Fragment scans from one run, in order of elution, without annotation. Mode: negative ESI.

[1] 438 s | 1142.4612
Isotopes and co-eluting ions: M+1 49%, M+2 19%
```
96.970=43%
275.020=43%
318.115=43%
380.187=43%
453.129=43%
456.042=43%
513.155=43%
536.159=43%
589.214=43%
661.688=43%
698.204=43%
779.306=43%
799.422=43%
804.217=43%
841.169=43%
864.814=43%
878.214=43%
900.273=43%
920.370=43%
929.448=43%
934.905=43%
947.321=100%
952.337=50%
959.358=43%
981.267=43%
982.350=43%
1049.429=43%
1051.483=43%
1052.390=43%
1062.430=43%
1079.404=43%
1082.402=43%
1098.328=50%
1098.524=43%
1102.836=50%
1107.634=43%
```

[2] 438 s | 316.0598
```
58.028=15%
59.017=15%
61.992=36%
70.032=15%
75.060=15%
78.959=100%
96.970=36%
113.027=15%
115.005=15%
132.978=15%
136.971=15%
139.021=15%
143.045=15%
153.038=15%
155.085=15%
164.047=15%
168.055=15%
178.973=15%
181.072=15%
182.039=15%
183.084=15%
220.149=15%
223.048=15%
224.034=15%
225.051=15%
226.075=15%
237.895=15%
238.160=36%
242.077=18%
247.055=15%
254.875=15%
256.244=18%
274.107=15%
280.020=15%
283.284=15%
298.032=15%
```

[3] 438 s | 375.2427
```
58.978=29%
61.987=100%
78.958=33%
79.960=29%
83.052=29%
87.004=29%
89.022=29%
94.034=29%
96.964=29%
99.923=29%
106.046=29%
112.045=29%
113.021=29%
116.933=33%
124.007=29%
129.016=29%
134.043=29%
138.035=29%
151.107=29%
154.065=29%
155.042=29%
156.928=29%
192.992=29%
212.049=29%
214.181=29%
220.141=29%
225.040=29%
229.155=29%
238.153=33%
258.105=29%
260.132=29%
265.974=29%
267.139=29%
281.030=29%
282.351=29%
357.154=33%
```

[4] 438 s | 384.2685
```
59.017=43%
61.985=50%
69.034=43%
72.994=43%
78.959=43%
80.966=43%
83.056=50%
89.024=43%
92.025=43%
95.031=43%
96.024=43%
96.966=43%
113.038=43%
115.005=43%
124.006=50%
130.083=43%
134.046=43%
134.977=43%
142.050=43%
143.040=43%
147.959=43%
185.133=50%
192.046=100%
193.031=100%
221.157=43%
222.191=43%
223.082=43%
225.009=43%
228.127=43%
242.186=43%
248.965=50%
264.132=43%
278.175=50%
282.181=43%
321.132=50%
366.206=100%
```

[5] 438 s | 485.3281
```
59.015=25%
71.017=25%
72.996=25%
89.025=25%
97.041=21%
101.023=25%
112.009=21%
113.024=25%
119.036=21%
122.065=21%
140.074=21%
144.063=21%
150.048=21%
173.008=21%
175.034=21%
176.078=21%
177.830=21%
179.056=25%
185.028=21%
311.170=75%
320.998=21%
324.245=21%
325.194=21%
327.250=21%
335.052=21%
335.191=21%
342.983=21%
347.081=21%
351.241=21%
354.212=21%
366.177=25%
381.001=21%
384.228=25%
425.075=25%
467.183=25%
485.322=100%
```

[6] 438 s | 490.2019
```
61.992=67%
71.011=29%
85.029=29%
89.022=29%
100.048=29%
102.029=29%
119.975=29%
120.957=29%
128.033=33%
133.010=29%
146.049=29%
184.074=29%
185.038=29%
193.017=29%
211.113=29%
232.996=29%
243.130=29%
313.119=67%
324.110=29%
326.099=100%
330.009=29%
330.160=29%
344.155=29%
353.113=29%
356.106=29%
357.024=29%
361.130=29%
370.768=29%
373.047=29%
382.093=29%
416.192=33%
427.297=67%
454.267=33%
455.139=33%
472.177=33%
485.300=67%
```

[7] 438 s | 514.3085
```
61.988=100%
```

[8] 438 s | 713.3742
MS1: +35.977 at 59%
```
61.995=86%
120.015=86%
128.041=86%
173.009=86%
195.053=86%
207.009=86%
261.130=86%
272.123=86%
297.115=86%
380.132=86%
426.188=86%
434.239=86%
439.146=86%
455.241=86%
487.141=86%
498.741=86%
500.397=86%
564.138=86%
566.183=86%
575.058=86%
582.374=86%
584.332=86%
588.164=86%
621.232=86%
625.179=86%
625.298=86%
626.191=86%
649.691=86%
653.285=86%
654.072=86%
666.309=86%
668.203=86%
669.261=100%
670.145=86%
673.131=100%
695.252=100%
```

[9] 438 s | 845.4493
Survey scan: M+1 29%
```
141.025=43%
243.104=43%
257.070=43%
259.081=43%
296.092=43%
304.000=43%
304.927=43%
317.100=43%
323.023=43%
327.220=43%
337.147=43%
340.209=43%
350.069=43%
373.036=43%
424.218=43%
430.423=43%
483.170=50%
485.158=43%
496.290=43%
586.151=43%
596.996=43%
663.142=43%
669.363=43%
670.199=43%
671.186=43%
673.397=43%
678.340=43%
687.194=43%
694.533=43%
699.107=43%
713.189=100%
713.347=100%
725.007=43%
743.552=43%
779.173=43%
785.155=50%
```

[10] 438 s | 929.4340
```
115.012=43%
139.089=43%
209.044=43%
300.046=43%
367.054=43%
385.099=43%
492.185=43%
512.000=43%
545.191=43%
570.038=43%
593.256=43%
601.255=43%
629.237=43%
667.299=43%
708.300=100%
720.258=43%
726.957=43%
741.059=43%
750.300=43%
754.115=43%
766.009=43%
784.277=43%
797.869=43%
804.082=43%
805.569=43%
809.123=50%
809.363=43%
826.221=43%
829.557=43%
839.279=43%
845.209=50%
845.405=100%
856.148=43%
866.674=43%
889.796=43%
892.313=43%
```

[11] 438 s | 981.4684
```
96.964=21%
300.054=25%
321.046=21%
373.036=21%
409.169=21%
454.105=21%
474.048=21%
475.080=21%
485.139=21%
593.099=21%
632.053=21%
648.259=21%
670.177=21%
689.085=21%
713.200=21%
721.296=25%
729.498=21%
729.646=21%
735.286=21%
736.270=21%
754.096=21%
847.339=21%
852.099=21%
861.177=21%
869.971=21%
883.331=21%
890.626=21%
891.645=21%
898.060=21%
901.327=21%
903.037=21%
909.213=21%
918.435=21%
921.231=21%
921.338=25%
929.388=100%
```

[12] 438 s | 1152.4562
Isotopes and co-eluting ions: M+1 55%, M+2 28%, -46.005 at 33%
```
66.953=86%
302.078=86%
347.042=86%
610.105=86%
875.999=86%
894.724=86%
914.262=86%
963.318=86%
981.319=100%
1000.180=86%
1007.036=86%
1009.692=86%
1051.201=86%
1051.734=86%
1060.974=86%
1061.157=86%
1082.703=86%
1092.226=86%
1116.191=86%
1129.442=86%
1135.249=86%
```

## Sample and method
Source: Haliotis discus hannai
Mass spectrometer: ABI Sciex 5600 TripleTOF
Preparation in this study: Hepatopancreas of three pooled abalones ground in liquid nitrogen, extracted with methanol:acetonitrile:water 2:2:1, dried and reconstituted; HILIC UHPLC (BEH Amide) on TripleTOF 6600, positive and negative mode.
Sample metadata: acclimation: 30 °C for 62 days; method: negative ion mode, HILIC; material: hepatopancreas; treatment: 31 °C acute heat for 3 hours; heat exposure: group H exposure to 31°C for 3hours
Data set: Metabolomics Adaptation of Juvenile Pacific Abalone Haliotis discus hannai to Heat Stress
